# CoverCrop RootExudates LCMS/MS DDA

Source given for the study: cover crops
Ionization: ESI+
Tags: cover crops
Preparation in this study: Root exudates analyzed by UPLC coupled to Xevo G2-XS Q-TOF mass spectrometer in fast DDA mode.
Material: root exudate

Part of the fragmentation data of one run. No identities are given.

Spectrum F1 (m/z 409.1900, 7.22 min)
79.059 19
89.065 17
155.073 9
163.036 100
163.046 41
164.044 21
177.128 11
201.115 12
221.078 16
221.090 23
222.078 15
230.203 12
231.067 12
251.144 9
265.241 9
323.176 11
325.176 12
337.139 41

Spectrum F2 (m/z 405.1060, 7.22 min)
79.059 4
83.082 4
83.090 4
121.107 4
133.100 5
145.102 4
187.154 4
195.106 5
201.164 9
211.144 6
214.107 6
265.115 9
293.148 100
297.128 5
320.229 4
363.307 4
374.179 4
374.256 4

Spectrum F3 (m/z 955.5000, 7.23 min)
159.027 7
163.054 7
165.074 8
287.081 12
305.084 8
323.092 8
435.327 43
436.325 15
441.364 6
453.335 100
454.341 45
611.344 6
611.368 33
612.355 7
647.403 10
797.467 6
809.433 14
809.465 8

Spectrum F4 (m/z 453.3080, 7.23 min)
113.023 29
135.124 34
137.027 40
150.808 54
201.163 41
207.072 42
209.123 30
229.173 37
243.155 35
253.055 38
267.198 32
268.154 29
292.150 36
293.108 39
368.143 38
377.279 35
384.304 61
453.304 100

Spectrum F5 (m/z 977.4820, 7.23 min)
161.059 4
193.160 6
249.147 4
345.058 6
475.226 8
552.294 5
580.315 6
581.253 6
621.985 5
687.309 5
716.344 4
771.387 5
826.168 4
835.325 5
946.067 4
961.462 6
961.536 4
977.477 100

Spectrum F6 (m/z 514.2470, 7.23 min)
147.124 13
159.139 13
195.000 32
207.067 27
215.096 39
216.098 15
265.101 13
265.114 58
265.175 15
266.108 17
296.165 12
331.128 13
342.240 100
343.252 18
474.256 13
493.246 15
494.238 12
514.245 43

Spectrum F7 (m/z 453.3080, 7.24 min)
147.077 42
179.111 57
196.168 48
207.062 49
211.159 79
217.166 43
281.239 74
296.320 43
297.124 48
301.121 49
315.235 64
347.220 39
381.157 40
393.259 44
396.232 46
418.273 100
435.254 46
435.293 52

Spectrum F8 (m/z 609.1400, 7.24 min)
99.009 6
149.021 8
149.030 3
157.052 21
179.033 100
180.035 4
189.056 3
207.069 8
229.044 4
265.107 97
266.116 7
305.103 7
363.108 6
385.090 39
386.087 4
453.119 28
454.117 7
493.161 3

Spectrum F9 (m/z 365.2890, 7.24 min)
69.072 29
95.085 53
109.106 37
119.086 23
121.101 38
123.117 22
133.100 22
145.107 24
147.116 44
157.099 52
159.120 100
161.131 46
163.146 27
177.172 26
215.179 39
217.195 26
255.207 23
257.229 24

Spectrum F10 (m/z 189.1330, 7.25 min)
91.055 38
104.061 15
105.072 100
117.071 25
119.082 39
119.091 60
120.097 15
121.102 13
129.072 11
130.078 12
131.085 20
133.099 49
145.105 19
146.111 10
159.119 23
161.131 10
173.054 12
174.080 10

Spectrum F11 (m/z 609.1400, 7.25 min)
149.023 10
149.031 4
157.049 14
157.057 8
179.032 76
180.037 4
207.066 18
229.048 4
247.053 3
265.108 100
266.109 11
287.094 5
385.090 35
386.085 3
453.113 22
453.138 4
454.130 4
493.152 5

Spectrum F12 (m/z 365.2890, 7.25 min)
79.057 26
95.086 28
107.084 31
145.099 24
147.118 23
149.127 24
159.117 85
161.133 60
163.157 31
173.131 100
187.147 44
189.163 29
199.146 26
215.180 53
227.181 30
227.194 26
241.198 31
255.212 39

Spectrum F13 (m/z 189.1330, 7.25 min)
77.042 15
79.057 14
81.067 11
91.055 22
91.061 15
93.069 14
93.074 15
105.073 100
117.073 28
119.084 30
119.092 38
120.098 11
131.092 23
133.105 11
143.092 17
159.078 13
159.118 34
161.125 11

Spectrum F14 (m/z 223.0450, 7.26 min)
93.037 14
95.096 13
103.061 23
104.068 12
121.024 15
121.033 51
129.032 38
165.069 26
167.087 26
167.096 12
177.078 17
178.073 19
179.088 15
207.101 22
208.108 100
208.123 14
209.112 11
209.125 15

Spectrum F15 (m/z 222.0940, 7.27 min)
121.029 4
129.032 3
157.117 4
165.069 6
165.078 4
176.073 2
179.089 3
191.072 4
194.101 2
206.087 2
206.099 15
207.104 100
207.116 25
208.088 2
208.101 6
208.114 3
220.115 4

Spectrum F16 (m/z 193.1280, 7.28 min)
77.041 13
79.055 20
91.054 37
91.058 14
92.060 12
105.069 12
105.078 15
107.052 55
109.101 12
119.084 22
120.095 11
123.072 15
123.081 100
135.045 54
138.099 11
138.108 12
148.103 19
178.078 12

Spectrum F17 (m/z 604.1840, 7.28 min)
85.029 11
121.032 9
144.079 12
149.026 44
157.049 100
157.059 22
158.053 10
177.162 9
207.066 69
265.100 13
265.110 38
265.120 12
363.102 15
363.115 11
364.107 9
441.201 8
441.369 11
474.918 13

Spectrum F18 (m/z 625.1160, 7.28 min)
175.149 56
207.063 60
209.160 37
211.025 43
265.109 51
310.199 74
347.241 40
397.316 73
404.112 69
451.192 63
453.115 67
459.113 65
559.420 42
563.587 51
595.310 89
607.354 69
608.479 100
615.966 53

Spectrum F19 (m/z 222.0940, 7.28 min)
76.013 3
91.057 3
93.069 4
120.087 3
120.958 5
121.028 5
121.098 3
177.080 5
181.093 5
181.104 3
192.083 5
195.112 3
206.097 15
206.110 7
207.103 100
207.112 42
208.108 16
220.109 3

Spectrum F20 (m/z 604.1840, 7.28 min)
91.056 12
99.017 16
149.024 82
157.048 100
157.062 19
158.053 14
175.079 14
207.064 62
207.076 15
265.102 18
265.112 47
313.267 11
393.158 9
423.360 23
491.751 10
501.195 18
541.111 12
563.273 11

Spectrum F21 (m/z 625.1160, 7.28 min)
89.028 38
153.091 46
193.064 40
195.006 64
207.065 40
237.135 39
245.019 43
265.109 100
265.126 47
274.158 54
290.225 46
294.238 77
384.286 54
407.315 44
411.315 38
453.131 46
481.106 55
608.465 47

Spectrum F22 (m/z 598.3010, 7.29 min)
95.090 42
135.118 51
174.155 34
175.146 51
189.168 45
198.027 61
201.160 31
229.197 100
269.103 30
372.241 34
385.174 60
405.346 53
405.366 44
423.360 54
436.108 33
495.174 45
545.386 40
566.145 46

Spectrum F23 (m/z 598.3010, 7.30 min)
95.089 50
121.101 33
121.113 38
133.100 52
147.116 33
175.146 31
177.169 50
201.171 33
202.100 38
203.180 33
207.069 35
217.195 49
257.226 47
405.354 69
423.359 39
491.235 37
491.259 38
581.384 100

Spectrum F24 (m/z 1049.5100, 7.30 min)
297.172 2
479.469 2
565.302 2
574.320 2
653.711 2
667.438 2
675.298 2
965.273 2
965.536 3
967.895 2
973.329 2
987.508 14
1003.487 5
1005.543 2
1009.128 3
1013.407 2
1014.122 2
1049.500 100

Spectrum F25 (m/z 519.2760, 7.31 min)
121.035 29
167.118 28
222.160 33
235.138 34
238.147 29
265.112 39
265.123 68
279.132 71
317.229 39
334.208 27
375.153 46
387.817 29
392.032 56
417.322 55
447.282 27
447.302 100
502.287 50
503.178 28

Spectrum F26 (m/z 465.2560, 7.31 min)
107.088 39
114.100 39
141.004 44
207.067 28
217.177 75
244.221 39
246.116 49
284.251 78
284.261 51
300.128 47
322.260 27
364.186 28
377.268 42
420.155 28
420.189 37
422.840 60
430.290 100
447.225 51

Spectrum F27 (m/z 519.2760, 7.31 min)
119.089 19
208.080 12
229.042 13
265.111 29
265.123 10
279.131 18
281.101 15
295.117 15
324.265 17
402.126 11
413.140 20
418.243 10
437.084 15
447.282 12
447.299 11
448.308 17
483.334 25
519.269 100

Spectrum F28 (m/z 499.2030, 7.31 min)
115.037 39
116.084 63
117.094 100
127.078 48
175.132 47
199.109 42
207.071 39
238.185 37
279.160 58
295.240 46
296.249 36
305.149 51
309.145 42
356.160 43
367.421 38
387.222 59
453.209 75
455.159 41

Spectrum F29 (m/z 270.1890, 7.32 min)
93.074 28
95.089 72
119.093 36
131.053 26
135.086 100
157.091 40
177.129 35
184.116 45
188.073 26
196.120 28
198.134 46
199.143 27
226.160 45
228.124 35
242.178 45
252.176 88
253.189 38
255.198 50

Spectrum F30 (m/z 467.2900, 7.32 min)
111.040 5
188.076 5
203.078 5
216.758 5
221.083 10
221.091 6
239.179 6
256.197 4
266.246 22
284.258 100
285.259 6
285.269 16
293.118 5
301.193 7
303.031 5
365.691 11
449.222 6
450.220 5

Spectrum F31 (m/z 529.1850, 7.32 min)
99.008 5
148.082 7
149.022 70
149.033 12
150.019 7
157.052 8
157.058 6
183.167 5
189.060 6
207.065 100
287.170 6
323.153 8
353.671 7
365.141 7
408.034 7
448.209 6
475.389 11
482.233 6

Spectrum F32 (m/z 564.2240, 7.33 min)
109.874 7
113.067 6
117.092 7
149.023 28
149.033 9
189.051 8
207.062 77
207.075 27
235.111 10
263.135 7
265.106 100
265.121 23
266.111 12
324.158 6
360.677 8
392.253 8
517.293 9
564.229 15

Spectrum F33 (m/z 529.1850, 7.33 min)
149.020 37
149.030 54
150.037 6
161.063 9
167.122 7
199.120 9
207.066 100
208.069 7
221.089 6
230.192 7
247.095 6
265.097 7
265.111 20
309.123 10
311.750 6
332.170 8
341.185 6
493.273 6

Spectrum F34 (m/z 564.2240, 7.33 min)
59.051 5
149.022 51
150.028 5
179.114 4
189.069 11
207.067 82
208.072 7
262.186 5
265.109 100
266.122 9
319.146 5
321.186 5
323.151 15
423.192 10
444.169 5
447.215 5
518.320 6
532.271 5

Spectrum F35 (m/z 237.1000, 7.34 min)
134.018 18
142.074 17
143.090 17
148.033 33
149.042 100
150.049 30
150.058 20
157.102 61
161.045 18
162.047 14
163.059 81
171.118 32
172.122 12
175.058 63
176.063 16
190.080 24
191.093 34
222.135 12

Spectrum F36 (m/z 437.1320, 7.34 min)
123.117 58
131.072 47
147.124 75
165.043 60
175.150 49
197.042 100
199.142 55
217.107 49
227.102 64
247.090 64
263.124 52
279.193 49
340.228 56
353.062 49
359.148 70
375.186 53
377.160 88
396.164 71

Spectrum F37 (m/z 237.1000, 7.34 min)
134.023 11
142.077 30
143.083 26
148.033 17
149.042 100
150.051 17
157.102 66
158.104 11
163.060 95
165.082 11
171.113 36
171.122 26
175.058 86
176.060 17
186.141 27
190.079 31
222.120 19
222.133 17

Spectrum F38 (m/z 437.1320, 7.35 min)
97.106 52
114.094 55
134.054 54
141.075 57
159.121 95
161.096 80
173.023 54
197.043 100
199.155 80
203.119 55
217.107 72
238.261 62
261.056 68
263.109 72
285.189 72
293.186 62
335.248 69
335.887 58

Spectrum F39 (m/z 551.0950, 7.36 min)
149.023 13
149.031 4
179.034 22
207.065 55
207.074 18
229.048 100
305.070 4
355.083 5
363.113 6
378.083 4
413.112 4
413.125 7
419.281 4
435.103 8
511.152 7
511.174 11
511.274 4
515.786 4

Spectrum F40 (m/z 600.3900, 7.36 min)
112.112 5
143.107 6
149.022 5
170.119 17
201.079 6
201.173 7
221.167 6
230.193 5
316.387 11
336.307 5
406.356 9
517.692 7
559.327 9
564.400 9
581.001 7
582.411 100
582.436 19
583.413 46

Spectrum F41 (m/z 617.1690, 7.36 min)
207.058 12
207.067 11
221.155 11
229.047 21
265.108 100
266.108 25
361.173 17
365.139 12
403.099 41
404.095 12
437.359 11
453.119 23
507.392 16
531.739 17
544.961 37
560.273 11
573.318 11
600.326 15

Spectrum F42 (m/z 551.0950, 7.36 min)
149.018 4
149.028 8
157.052 4
171.011 14
179.031 39
180.043 4
185.057 5
207.066 38
207.076 7
208.069 6
229.049 100
230.071 3
363.109 5
413.121 7
414.129 10
435.107 7
469.075 5
511.159 12

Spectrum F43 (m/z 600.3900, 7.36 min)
149.134 8
157.051 7
170.121 8
258.157 21
298.235 11
311.056 9
354.186 7
409.142 8
421.751 7
433.182 11
437.265 7
458.283 10
557.256 7
572.312 21
582.402 54
582.420 100
583.412 30
583.432 20

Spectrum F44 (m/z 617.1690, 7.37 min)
131.093 17
205.060 32
247.096 22
265.106 46
265.119 25
385.163 17
403.110 100
405.126 21
405.354 22
423.356 15
443.130 32
444.155 20
445.177 18
453.116 30
481.296 18
519.719 18
525.019 17
566.431 20

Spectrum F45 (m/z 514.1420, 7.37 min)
149.025 57
149.104 34
180.179 36
200.130 27
207.063 29
251.072 35
266.108 54
267.110 29
268.116 32
268.129 38
294.247 30
322.173 31
367.115 100
420.075 27
456.143 39
457.097 27
468.339 44
469.307 40

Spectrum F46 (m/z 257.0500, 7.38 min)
115.050 29
132.086 36
133.020 28
147.022 44
161.012 26
173.057 37
175.970 26
197.062 36
197.143 22
199.076 100
199.088 69
200.088 42
200.144 84
212.052 22
223.134 26
225.057 22
227.078 92
239.162 53

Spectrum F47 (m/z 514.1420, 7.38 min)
150.025 27
167.118 27
177.114 30
207.067 100
208.070 30
209.081 32
247.059 30
258.164 26
266.110 44
267.121 39
309.072 41
367.110 95
376.259 35
396.164 37
456.174 48
473.260 27
496.249 28
514.148 44

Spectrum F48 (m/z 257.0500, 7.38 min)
81.075 50
111.018 40
122.072 41
133.012 48
147.007 42
156.064 40
161.009 48
173.065 37
184.046 44
184.054 82
185.113 45
186.126 54
199.077 100
212.105 41
214.138 48
227.071 44
239.165 50
240.166 44

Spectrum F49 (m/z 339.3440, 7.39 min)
72.081 11
322.346 100
323.352 16

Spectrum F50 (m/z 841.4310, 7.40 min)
207.166 3
250.141 3
457.355 3
457.378 3
458.385 2
511.152 2
512.151 2
523.540 2
567.714 3
598.153 2
643.371 2
679.390 3
745.186 2
746.816 2
805.513 2
813.674 3
815.469 3
841.427 100

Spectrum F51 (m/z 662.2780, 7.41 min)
149.022 29
174.030 86
174.039 32
204.110 44
207.073 77
265.107 100
265.119 26
312.074 25
343.071 25
345.086 100
355.080 25
387.107 37
393.105 26
424.093 27
442.120 36
469.079 33
471.160 26
662.272 37

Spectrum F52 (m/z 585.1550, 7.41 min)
149.023 78
175.112 52
189.051 62
203.106 62
208.066 57
251.107 100
265.105 100
275.198 74
321.169 64
337.145 64
366.183 91
377.223 83
380.230 100
389.244 50
462.945 55
473.082 71
490.192 95
567.274 57

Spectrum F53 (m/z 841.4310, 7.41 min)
191.179 3
234.203 1
339.366 3
353.235 3
439.357 2
487.356 2
512.163 2
559.155 1
634.208 2
643.380 1
667.209 2
679.395 2
691.879 2
703.928 2
704.156 2
743.386 1
822.256 2
841.431 100

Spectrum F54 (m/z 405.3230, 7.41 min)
95.084 45
105.075 62
107.086 68
119.093 63
121.100 68
133.101 76
137.134 42
147.115 55
159.114 100
175.153 64
201.168 85
215.183 62
280.166 46
281.226 50
284.229 43
319.135 44
331.253 44
362.297 46

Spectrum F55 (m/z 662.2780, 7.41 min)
174.029 87
207.068 32
207.077 29
264.056 28
265.110 39
335.033 35
343.084 25
345.089 100
354.109 30
387.098 75
387.115 54
433.105 55
469.075 39
471.167 94
527.128 24
601.111 43
601.128 42
602.128 26

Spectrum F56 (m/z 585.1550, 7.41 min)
115.084 100
163.041 41
281.084 43
287.111 41
322.161 43
323.148 50
337.032 43
389.256 39
409.240 53
433.364 57
444.320 43
469.084 74
469.177 42
510.275 45
544.158 58
545.091 62
560.291 42
572.186 58

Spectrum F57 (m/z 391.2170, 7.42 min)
149.024 46
157.101 73
166.131 52
167.038 48
167.110 46
172.067 70
186.062 46
189.057 65
200.189 60
209.141 49
211.154 78
213.170 57
217.163 59
249.109 62
277.115 79
313.130 51
329.322 67
333.205 100

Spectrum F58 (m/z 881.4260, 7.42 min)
392.233 3
479.723 2
511.167 3
580.742 2
663.256 2
691.317 3
693.117 2
831.864 2
835.422 100
836.427 38
841.420 11
841.450 7
859.931 3
881.417 9

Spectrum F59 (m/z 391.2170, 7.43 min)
100.116 66
105.065 34
107.094 30
167.030 30
221.155 30
222.151 30
249.109 85
250.110 34
264.212 31
265.236 67
279.210 50
290.045 55
291.142 53
304.167 49
315.164 35
333.195 100
373.275 69
374.083 33

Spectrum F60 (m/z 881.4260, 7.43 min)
113.079 5
185.168 5
382.158 4
395.287 6
471.171 7
536.335 5
542.095 8
558.304 5
703.480 12
835.334 7
835.397 25
835.422 100
836.414 37
837.452 5
841.437 28
863.502 6
875.096 5
881.415 25

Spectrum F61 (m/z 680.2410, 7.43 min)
157.052 11
179.115 15
207.064 8
207.073 17
265.108 86
266.112 13
334.129 8
413.121 22
439.157 10
471.160 100
472.165 23
557.275 8
569.172 10
627.197 14
627.219 17
635.231 9
645.211 22
645.245 19

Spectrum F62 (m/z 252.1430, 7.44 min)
95.089 8
107.084 7
119.086 8
163.151 8
181.073 8
188.153 10
194.097 44
195.098 18
208.116 33
209.136 7
210.081 11
210.130 13
222.125 10
223.131 19
235.064 10
236.067 14
236.074 9
237.152 100

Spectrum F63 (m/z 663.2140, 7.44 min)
130.035 6
175.034 12
207.063 19
215.081 6
265.107 100
355.082 30
377.201 7
381.201 7
395.113 6
413.120 45
439.155 7
471.169 62
472.155 9
472.175 39
597.245 6
645.211 8
645.230 7
663.207 15

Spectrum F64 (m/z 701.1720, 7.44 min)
133.100 40
207.063 26
275.018 22
283.181 30
313.360 32
329.062 50
329.076 24
368.249 32
407.291 25
469.085 45
470.082 49
595.310 24
603.306 22
625.129 30
640.275 100
655.253 24
658.642 28
682.300 34

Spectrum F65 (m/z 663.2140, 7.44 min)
149.024 13
157.049 12
207.067 29
215.091 15
265.098 32
265.109 57
266.108 11
389.198 12
413.129 23
413.144 12
422.146 11
471.167 100
472.166 16
570.177 11
618.115 13
645.213 16
646.231 11
663.204 26

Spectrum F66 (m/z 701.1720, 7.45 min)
316.146 23
321.102 22
329.061 89
329.073 30
330.075 100
382.162 24
469.079 30
524.302 20
527.147 39
590.187 21
598.491 32
607.644 32
623.313 23
626.256 23
637.218 28
637.415 20
667.202 43
669.283 26

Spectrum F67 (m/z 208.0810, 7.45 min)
79.057 3
84.961 100
121.108 4
122.033 7
150.027 5
163.153 3
165.069 12
166.078 5
179.106 18
191.074 4
192.083 13
193.091 91
193.122 3
193.129 5
194.089 6
194.102 7
194.130 38
206.093 5

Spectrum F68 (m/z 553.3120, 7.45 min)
123.052 46
124.090 40
156.069 49
167.035 41
186.124 44
190.079 43
229.049 59
229.058 96
229.079 42
265.149 41
270.174 48
283.161 62
291.166 100
292.091 47
345.260 40
445.339 63
513.172 47
536.446 46

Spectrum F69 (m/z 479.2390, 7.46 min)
207.073 65
231.138 44
231.191 58
233.084 53
235.137 56
237.125 46
250.040 81
259.142 85
265.109 54
276.166 41
313.213 73
322.269 47
388.176 47
391.168 55
416.162 44
418.211 51
461.254 100
461.295 48

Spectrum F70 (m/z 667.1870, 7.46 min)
207.071 26
215.097 11
237.121 11
247.092 17
265.108 100
266.108 11
269.147 10
382.261 13
391.159 12
443.140 9
456.242 9
493.157 8
495.320 9
524.208 14
536.136 11
631.286 8
644.267 14
649.312 10

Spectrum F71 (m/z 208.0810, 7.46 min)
84.960 100
95.084 4
135.117 4
139.083 6
150.030 3
152.059 10
165.071 11
179.108 33
180.087 5
181.090 3
192.080 21
192.097 5
193.089 80
193.122 4
194.088 6
194.123 11
194.133 36
206.098 3

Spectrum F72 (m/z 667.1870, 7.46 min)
207.064 42
215.080 10
215.090 25
226.112 10
259.159 9
265.106 100
265.116 35
266.104 8
275.004 9
453.117 14
469.235 14
471.179 15
556.186 13
560.486 8
562.153 9
630.877 8
632.155 10
663.016 10

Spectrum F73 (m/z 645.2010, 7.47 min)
149.025 24
157.051 71
189.055 17
207.063 44
215.092 38
247.101 22
265.110 100
266.111 18
277.073 13
355.078 30
355.091 18
395.124 15
413.121 60
414.125 42
453.152 30
471.169 55
569.147 16
627.200 13

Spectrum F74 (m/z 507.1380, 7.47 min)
149.022 12
149.030 13
189.059 15
207.064 20
208.075 27
229.042 13
229.061 11
265.110 100
266.111 34
298.037 16
352.993 15
353.011 11
356.077 18
390.286 12
414.119 15
415.135 28
450.141 18
472.172 18
